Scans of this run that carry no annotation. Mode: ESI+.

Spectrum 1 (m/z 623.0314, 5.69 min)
<peaks>
623.032 | 100
540.005 | 83
477.986 | 32
558.014 | 27
393.963 | 18
475.990 | 17
455.983 | 17
415.966 | 13
413.972 | 10
541.007 | 10
331.944 | 9
351.951 | 8
289.932 | 6
457.978 | 5
395.959 | 4
353.945 | 4
291.927 | 4
269.926 | 4
333.940 | 4
287.935 | 4
</peaks>

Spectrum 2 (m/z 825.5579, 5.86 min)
<peaks>
825.555 | 100
184.053 | 12
550.946 | 11
644.016 | 8
226.932 | 7
414.876 | 6
129.031 | 6
684.985 | 5
</peaks>

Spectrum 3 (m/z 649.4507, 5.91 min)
<peaks>
649.451 | 100
243.021 | 2
</peaks>

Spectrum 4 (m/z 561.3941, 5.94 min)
<peaks>
561.396 | 100
559.129 | 11
278.902 | 2
90.948 | 2
415.020 | 2
345.992 | 2
</peaks>

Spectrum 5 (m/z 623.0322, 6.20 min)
<peaks>
623.032 | 100
540.004 | 86
477.986 | 34
558.015 | 29
393.963 | 19
475.991 | 19
455.982 | 15
415.965 | 13
413.971 | 13
541.006 | 10
331.946 | 10
351.953 | 7
457.978 | 6
289.933 | 5
353.947 | 5
291.928 | 4
269.926 | 4
395.961 | 4
125.967 | 4
</peaks>

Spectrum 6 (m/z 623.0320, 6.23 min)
<peaks>
623.031 | 100
540.004 | 77
477.986 | 31
558.015 | 24
475.990 | 17
393.964 | 17
455.984 | 15
413.971 | 11
415.966 | 9
331.943 | 9
541.006 | 9
351.951 | 6
289.932 | 5
395.961 | 4
457.979 | 4
373.956 | 4
478.982 | 4
269.925 | 4
</peaks>

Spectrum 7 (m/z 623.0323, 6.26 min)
<peaks>
623.032 | 100
540.004 | 82
477.985 | 30
558.015 | 27
393.964 | 19
475.990 | 16
455.984 | 14
413.971 | 12
415.967 | 11
331.943 | 10
541.007 | 9
351.952 | 7
457.979 | 5
353.948 | 4
290.915 | 4
269.924 | 4
289.931 | 4
</peaks>

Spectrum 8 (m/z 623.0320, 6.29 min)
<peaks>
623.032 | 100
540.004 | 85
477.985 | 35
558.015 | 29
475.990 | 21
393.964 | 17
455.982 | 17
413.970 | 12
415.967 | 12
331.945 | 11
541.007 | 10
351.952 | 7
457.977 | 6
289.930 | 6
290.917 | 4
373.957 | 4
478.988 | 4
291.927 | 4
</peaks>

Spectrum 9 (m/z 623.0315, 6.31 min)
<peaks>
623.031 | 100
540.004 | 88
477.986 | 35
558.015 | 30
475.990 | 21
393.964 | 19
455.983 | 16
413.970 | 12
415.968 | 11
331.945 | 11
541.006 | 9
351.952 | 8
289.931 | 6
457.979 | 5
353.947 | 4
478.985 | 4
333.940 | 4
329.949 | 4
287.936 | 4
373.956 | 4
</peaks>

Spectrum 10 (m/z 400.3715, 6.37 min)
<peaks>
311.283 | 100
312.288 | 29
400.373 | 13
313.293 | 5
188.898 | 3
115.937 | 2
</peaks>

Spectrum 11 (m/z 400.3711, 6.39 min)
<peaks>
311.284 | 100
312.286 | 14
400.373 | 12
115.937 | 3
</peaks>

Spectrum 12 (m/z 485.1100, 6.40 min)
<peaks>
485.110 | 100
</peaks>

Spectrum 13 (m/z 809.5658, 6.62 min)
<peaks>
809.565 | 100
416.762 | 9
467.116 | 7
466.817 | 6
354.258 | 5
216.903 | 5
399.947 | 5
</peaks>

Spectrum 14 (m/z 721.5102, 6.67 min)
<peaks>
721.510 | 100
80.919 | 4
101.046 | 4
382.834 | 4
644.026 | 4
</peaks>

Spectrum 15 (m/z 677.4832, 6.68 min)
<peaks>
677.482 | 100
200.936 | 4
128.928 | 2
336.925 | 2
</peaks>

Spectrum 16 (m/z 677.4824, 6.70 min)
<peaks>
677.481 | 100
200.940 | 11
384.879 | 7
90.949 | 7
134.066 | 5
336.999 | 5
486.947 | 5
</peaks>

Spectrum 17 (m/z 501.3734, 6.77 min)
<peaks>
501.371 | 100
226.936 | 3
376.027 | 3
206.911 | 2
158.942 | 2
280.879 | 2
</peaks>

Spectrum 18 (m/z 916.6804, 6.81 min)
<peaks>
916.682 | 100
510.387 | 42
104.081 | 37
511.398 | 31
548.534 | 13
184.055 | 13
899.671 | 9
530.533 | 8
512.410 | 7
158.944 | 7
898.681 | 7
492.381 | 6
913.465 | 6
368.043 | 6
572.342 | 5
373.191 | 5
</peaks>

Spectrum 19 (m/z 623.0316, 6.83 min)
<peaks>
623.032 | 100
540.004 | 82
477.985 | 34
558.015 | 27
393.964 | 20
475.991 | 18
455.984 | 17
413.970 | 13
331.945 | 11
415.967 | 11
541.007 | 11
351.952 | 6
289.932 | 6
457.980 | 6
353.947 | 4
287.935 | 4
290.916 | 4
478.983 | 4
333.941 | 4
373.958 | 4
559.019 | 4
269.925 | 4
</peaks>

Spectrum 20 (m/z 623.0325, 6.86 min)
<peaks>
623.032 | 100
540.004 | 81
477.987 | 29
558.015 | 25
393.964 | 19
475.990 | 18
455.983 | 16
413.971 | 11
415.965 | 11
541.008 | 10
331.944 | 10
289.932 | 6
351.951 | 6
457.980 | 5
353.950 | 4
478.984 | 4
269.925 | 4
291.930 | 4
373.957 | 4
333.938 | 4
</peaks>

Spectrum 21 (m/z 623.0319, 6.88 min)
<peaks>
623.032 | 100
540.004 | 85
477.985 | 34
558.015 | 31
475.990 | 18
393.964 | 18
455.983 | 16
413.972 | 12
415.967 | 12
541.008 | 11
331.945 | 10
351.952 | 6
289.932 | 5
457.979 | 5
478.982 | 4
</peaks>

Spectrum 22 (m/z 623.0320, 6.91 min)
<peaks>
623.032 | 100
540.004 | 83
477.985 | 30
558.015 | 25
475.990 | 18
393.964 | 18
455.983 | 17
413.971 | 14
415.968 | 11
331.945 | 10
541.006 | 10
289.931 | 7
351.951 | 6
457.979 | 5
559.017 | 4
287.936 | 4
395.958 | 4
478.986 | 4
</peaks>

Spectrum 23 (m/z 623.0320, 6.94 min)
<peaks>
623.032 | 100
540.004 | 83
477.986 | 30
558.016 | 25
475.991 | 19
393.964 | 18
455.982 | 16
415.968 | 11
413.970 | 11
331.944 | 10
541.007 | 9
351.951 | 7
457.981 | 6
289.932 | 5
478.985 | 4
269.924 | 4
353.947 | 4
</peaks>

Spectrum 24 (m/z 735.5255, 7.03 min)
<peaks>
735.523 | 100
184.054 | 5
200.931 | 4
</peaks>

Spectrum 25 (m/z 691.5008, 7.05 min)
<peaks>
691.501 | 100
226.933 | 7
280.885 | 6
200.935 | 3
540.032 | 3
242.835 | 3
262.908 | 3
487.076 | 3
688.527 | 3
</peaks>

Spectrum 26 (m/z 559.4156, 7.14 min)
<peaks>
559.416 | 100
262.240 | 5
</peaks>

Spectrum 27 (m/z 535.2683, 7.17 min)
<peaks>
535.268 | 100
355.060 | 19
507.273 | 14
284.996 | 11
223.049 | 7
225.027 | 7
299.048 | 7
508.274 | 6
266.987 | 5
447.212 | 4
435.247 | 4
356.063 | 4
506.232 | 3
533.253 | 2
357.057 | 2
436.251 | 2
281.037 | 2
285.997 | 2
434.236 | 2
371.090 | 1
461.229 | 1
448.217 | 1
</peaks>

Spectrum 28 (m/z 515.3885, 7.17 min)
<peaks>
515.386 | 100
299.049 | 20
300.051 | 9
167.038 | 8
158.948 | 7
149.023 | 6
512.498 | 6
283.249 | 6
128.929 | 6
281.037 | 6
</peaks>

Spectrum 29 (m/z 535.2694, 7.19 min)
<peaks>
535.268 | 100
355.061 | 15
223.048 | 9
507.273 | 8
284.997 | 7
299.051 | 7
225.027 | 6
435.248 | 5
447.211 | 4
356.061 | 4
266.985 | 4
508.272 | 3
285.995 | 3
506.227 | 2
371.094 | 2
281.037 | 2
434.240 | 2
461.229 | 2
226.030 | 1
433.199 | 1
207.016 | 1
533.256 | 1
</peaks>

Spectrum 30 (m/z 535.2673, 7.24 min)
<peaks>
535.268 | 100
507.273 | 13
355.063 | 11
225.027 | 6
223.047 | 6
435.249 | 5
285.000 | 4
533.247 | 4
264.250 | 3
299.051 | 3
184.870 | 3
262.242 | 3
508.267 | 3
533.348 | 3
194.915 | 2
506.227 | 2
297.065 | 2
90.951 | 2
517.257 | 2
256.270 | 2
300.051 | 2
282.268 | 2
</peaks>

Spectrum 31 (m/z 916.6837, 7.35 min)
<peaks>
916.685 | 100
510.391 | 35
184.054 | 26
104.080 | 20
226.935 | 19
572.350 | 13
511.389 | 12
913.236 | 10
548.535 | 9
898.675 | 9
512.408 | 7
530.534 | 6
549.541 | 6
899.677 | 6
</peaks>

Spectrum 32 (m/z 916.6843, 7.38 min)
<peaks>
916.683 | 100
510.389 | 38
104.080 | 28
184.055 | 24
511.396 | 13
549.543 | 9
548.536 | 9
899.669 | 7
216.908 | 7
898.686 | 7
185.057 | 6
913.450 | 6
268.944 | 6
242.929 | 5
</peaks>

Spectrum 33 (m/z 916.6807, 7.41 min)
<peaks>
916.688 | 100
510.391 | 44
104.081 | 37
184.054 | 19
511.393 | 18
899.688 | 10
898.674 | 9
548.535 | 9
158.944 | 7
200.931 | 6
226.933 | 6
368.080 | 5
573.347 | 5
</peaks>

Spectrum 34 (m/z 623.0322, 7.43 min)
<peaks>
623.032 | 100
540.004 | 80
477.986 | 28
558.015 | 25
475.990 | 17
393.963 | 17
455.983 | 15
413.972 | 11
415.967 | 10
541.005 | 9
331.945 | 9
351.950 | 6
289.931 | 5
457.981 | 4
333.941 | 4
269.925 | 4
353.946 | 4
291.927 | 4
559.017 | 3
</peaks>

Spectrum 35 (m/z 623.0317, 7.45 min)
<peaks>
623.032 | 100
540.004 | 90
477.985 | 34
558.016 | 30
475.991 | 20
393.963 | 20
455.982 | 19
413.971 | 13
331.944 | 13
415.965 | 12
541.006 | 10
351.952 | 7
289.932 | 6
457.979 | 6
395.959 | 5
373.956 | 4
353.947 | 4
311.937 | 4
</peaks>

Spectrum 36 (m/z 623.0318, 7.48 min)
<peaks>
623.031 | 100
540.004 | 83
477.985 | 31
558.015 | 27
393.964 | 20
475.989 | 18
455.982 | 16
413.971 | 13
415.967 | 12
331.944 | 10
541.007 | 9
351.951 | 7
457.978 | 6
289.933 | 5
290.916 | 4
353.949 | 4
478.984 | 4
329.948 | 4
269.924 | 4
373.956 | 3
</peaks>

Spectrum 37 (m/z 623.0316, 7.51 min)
<peaks>
623.032 | 100
540.003 | 92
477.985 | 35
558.016 | 31
393.965 | 19
475.990 | 19
455.983 | 18
413.971 | 14
415.966 | 13
541.007 | 11
331.942 | 11
351.951 | 8
289.931 | 6
457.978 | 5
353.946 | 5
329.948 | 5
395.960 | 4
373.956 | 4
478.988 | 4
290.915 | 4
333.941 | 4
287.936 | 4
</peaks>

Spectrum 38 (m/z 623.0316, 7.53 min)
<peaks>
623.032 | 100
540.004 | 84
477.986 | 31
558.015 | 26
475.990 | 18
455.982 | 15
393.964 | 15
413.971 | 11
415.965 | 10
331.944 | 9
541.005 | 9
289.932 | 6
351.950 | 6
457.978 | 5
478.987 | 4
125.967 | 4
</peaks>

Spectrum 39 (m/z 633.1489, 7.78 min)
<peaks>
633.150 | 100
355.062 | 5
200.933 | 4
184.870 | 4
158.939 | 4
252.862 | 3
329.235 | 3
90.948 | 3
357.059 | 3
173.062 | 3
346.779 | 3
227.062 | 3
</peaks>

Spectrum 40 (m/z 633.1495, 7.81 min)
<peaks>
633.150 | 100
184.870 | 2
357.060 | 1
356.058 | 1
284.801 | 1
355.059 | 1
329.240 | 1
346.780 | 1
294.848 | 1
225.051 | 1
359.057 | 1
226.940 | 1
75.013 | 1
223.047 | 1
224.049 | 1
358.056 | 1
371.094 | 1
</peaks>

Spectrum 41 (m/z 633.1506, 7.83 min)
<peaks>
633.150 | 100
184.873 | 2
357.062 | 2
355.064 | 1
294.860 | 1
285.005 | 1
346.776 | 1
299.054 | 1
284.806 | 1
285.997 | 1
223.046 | 1
476.650 | 1
226.858 | 1
294.932 | 1
244.823 | 1
287.008 | 1
356.061 | 1
553.980 | 1
</peaks>

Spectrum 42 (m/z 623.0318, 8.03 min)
<peaks>
623.032 | 100
540.004 | 74
477.986 | 29
558.015 | 24
393.963 | 17
475.991 | 16
455.983 | 14
413.972 | 10
415.967 | 9
541.007 | 9
331.944 | 8
351.951 | 6
289.932 | 6
353.946 | 4
457.981 | 4
269.923 | 3
</peaks>

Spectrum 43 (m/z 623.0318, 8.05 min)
<peaks>
623.032 | 100
540.004 | 81
477.986 | 29
558.016 | 24
475.989 | 15
455.985 | 15
393.965 | 13
413.970 | 11
541.006 | 10
415.967 | 9
331.943 | 9
351.951 | 6
289.931 | 6
457.981 | 5
</peaks>

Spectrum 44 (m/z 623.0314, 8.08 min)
<peaks>
623.032 | 100
540.004 | 87
477.986 | 33
558.015 | 26
475.989 | 18
393.965 | 18
455.983 | 15
413.971 | 11
415.966 | 10
331.944 | 10
541.007 | 10
351.952 | 7
289.931 | 6
457.980 | 4
353.947 | 4
395.960 | 4
269.925 | 4
373.958 | 4
478.986 | 4
</peaks>

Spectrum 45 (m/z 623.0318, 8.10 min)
<peaks>
623.032 | 100
540.004 | 81
477.985 | 32
558.015 | 24
393.963 | 20
475.989 | 18
455.983 | 14
415.966 | 13
413.972 | 12
541.006 | 10
331.944 | 10
351.949 | 7
289.932 | 5
457.979 | 4
373.957 | 4
478.986 | 4
353.946 | 4
290.916 | 4
274.920 | 4
291.927 | 3
</peaks>

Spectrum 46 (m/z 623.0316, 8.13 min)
<peaks>
623.032 | 100
540.004 | 86
477.986 | 32
558.015 | 28
475.990 | 19
393.964 | 19
455.983 | 17
415.966 | 12
413.971 | 10
541.007 | 9
331.943 | 8
289.932 | 6
351.950 | 6
457.982 | 5
478.983 | 4
395.960 | 4
</peaks>

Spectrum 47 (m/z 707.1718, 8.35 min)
<peaks>
707.169 | 100
184.870 | 5
284.804 | 4
342.765 | 3
357.058 | 2
299.054 | 2
300.275 | 2
372.090 | 2
355.056 | 2
158.945 | 2
167.036 | 2
200.934 | 1
346.781 | 1
245.137 | 1
90.950 | 1
224.044 | 1
547.625 | 1
446.709 | 1
359.021 | 1
227.018 | 1
371.095 | 1
704.645 | 1
</peaks>

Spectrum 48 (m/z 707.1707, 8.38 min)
<peaks>
707.171 | 100
357.057 | 3
284.801 | 3
301.047 | 2
223.045 | 2
184.870 | 2
359.018 | 1
356.067 | 1
299.051 | 1
300.052 | 1
355.068 | 1
346.784 | 1
431.085 | 1
341.007 | 1
358.063 | 1
446.713 | 1
200.935 | 1
373.091 | 1
506.678 | 1
342.771 | 1
352.791 | 1
225.048 | 1
</peaks>

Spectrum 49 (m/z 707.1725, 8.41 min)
<peaks>
707.169 | 100
284.802 | 15
184.869 | 14
357.055 | 6
470.785 | 5
107.939 | 5
162.883 | 5
346.782 | 4
352.785 | 4
704.710 | 4
226.930 | 4
336.918 | 4
200.938 | 4
454.163 | 4
185.877 | 4
477.824 | 4
</peaks>

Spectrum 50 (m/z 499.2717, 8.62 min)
<peaks>
499.272 | 100
184.870 | 19
284.803 | 13
90.947 | 8
226.936 | 8
346.775 | 7
80.917 | 4
252.863 | 3
497.375 | 3
</peaks>

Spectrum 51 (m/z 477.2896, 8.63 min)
<peaks>
253.028 | 100
309.095 | 45
365.159 | 33
310.098 | 14
254.031 | 11
366.165 | 7
147.094 | 7
271.033 | 6
91.026 | 5
367.171 | 4
461.255 | 3
184.869 | 3
328.111 | 2
90.948 | 2
284.797 | 2
421.220 | 2
383.190 | 2
133.075 | 2
185.867 | 2
431.346 | 2
</peaks>

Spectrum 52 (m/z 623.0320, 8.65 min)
<peaks>
623.031 | 100
540.003 | 92
558.015 | 34
477.985 | 33
475.990 | 21
393.963 | 20
455.983 | 19
413.970 | 13
415.966 | 13
541.006 | 12
331.943 | 11
351.952 | 9
457.980 | 7
333.940 | 5
289.932 | 5
353.947 | 5
290.917 | 4
373.956 | 4
478.983 | 4
395.960 | 4
269.924 | 4
329.950 | 4
</peaks>

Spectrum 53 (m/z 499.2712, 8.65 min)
<peaks>
499.273 | 100
184.870 | 30
346.780 | 13
90.949 | 10
185.872 | 9
284.800 | 9
497.277 | 8
182.879 | 7
162.886 | 5
80.917 | 5
497.371 | 4
158.944 | 4
252.863 | 4
367.167 | 4
</peaks>

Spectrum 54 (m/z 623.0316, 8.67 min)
<peaks>
623.031 | 100
540.004 | 75
477.985 | 30
558.014 | 27
475.990 | 18
393.964 | 18
455.984 | 15
415.966 | 11
413.971 | 11
331.944 | 9
541.006 | 8
351.950 | 6
289.931 | 5
478.988 | 4
457.978 | 4
353.947 | 4
373.956 | 4
290.917 | 4
395.959 | 4
329.946 | 3
287.935 | 3
269.925 | 3
</peaks>

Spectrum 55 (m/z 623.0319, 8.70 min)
<peaks>
623.032 | 100
540.004 | 90
477.985 | 34
558.015 | 29
393.963 | 20
475.990 | 19
455.983 | 19
413.970 | 12
415.968 | 11
331.944 | 10
541.007 | 9
351.952 | 8
289.931 | 5
269.923 | 4
457.982 | 4
559.017 | 4
395.958 | 4
</peaks>

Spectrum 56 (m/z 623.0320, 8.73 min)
<peaks>
623.032 | 100
540.004 | 87
477.986 | 32
558.015 | 27
393.963 | 20
475.990 | 19
455.984 | 16
413.971 | 14
415.967 | 11
331.944 | 10
541.007 | 10
351.952 | 8
457.978 | 6
289.932 | 5
373.957 | 4
478.983 | 4
291.927 | 4
269.923 | 3
</peaks>

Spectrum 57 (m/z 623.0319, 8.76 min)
<peaks>
623.032 | 100
540.005 | 78
477.985 | 33
558.015 | 28
393.965 | 17
475.990 | 16
455.983 | 16
413.972 | 12
415.967 | 11
541.007 | 10
331.944 | 9
351.952 | 6
457.979 | 6
289.931 | 6
269.924 | 4
373.957 | 4
290.915 | 4
291.926 | 4
559.017 | 4
333.941 | 4
</peaks>

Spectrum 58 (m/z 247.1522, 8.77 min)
<peaks>
124.063 | 100
148.064 | 24
125.066 | 12
165.093 | 7
107.938 | 6
107.032 | 6
87.057 | 5
</peaks>

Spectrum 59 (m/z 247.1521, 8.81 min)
<peaks>
124.062 | 100
148.064 | 36
165.094 | 14
80.917 | 6
83.031 | 5
</peaks>

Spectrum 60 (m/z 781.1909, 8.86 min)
<peaks>
781.191 | 100
357.054 | 4
355.064 | 3
359.021 | 3
356.062 | 3
224.045 | 3
342.763 | 3
361.020 | 2
299.047 | 2
216.908 | 2
284.997 | 2
358.062 | 2
301.057 | 2
184.056 | 2
284.807 | 1
371.095 | 1
300.043 | 1
778.721 | 1
286.996 | 1
223.048 | 1
360.020 | 1
285.994 | 1
</peaks>

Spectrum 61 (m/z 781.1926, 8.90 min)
<peaks>
781.190 | 100
284.802 | 16
342.767 | 8
779.522 | 7
357.045 | 6
352.792 | 6
184.057 | 5
226.939 | 5
339.187 | 5
184.874 | 5
189.072 | 5
133.079 | 5
356.062 | 4
779.668 | 4
158.945 | 4
355.061 | 4
300.048 | 4
264.963 | 4
107.939 | 4
374.994 | 4
361.022 | 4
402.724 | 4
</peaks>

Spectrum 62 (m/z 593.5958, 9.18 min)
<peaks>
310.299 | 100
311.302 | 32
327.328 | 27
309.315 | 19
328.328 | 9
338.336 | 5
593.591 | 4
312.312 | 3
590.557 | 3
90.946 | 3
282.277 | 3
284.803 | 2
190.884 | 2
591.558 | 2
</peaks>

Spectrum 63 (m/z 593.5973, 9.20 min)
<peaks>
310.300 | 100
327.327 | 28
311.303 | 18
309.319 | 13
593.594 | 10
328.330 | 7
312.308 | 4
184.870 | 4
282.263 | 3
338.334 | 3
329.345 | 2
</peaks>

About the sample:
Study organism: Rivulariaceae
Instrument: maXis
Method: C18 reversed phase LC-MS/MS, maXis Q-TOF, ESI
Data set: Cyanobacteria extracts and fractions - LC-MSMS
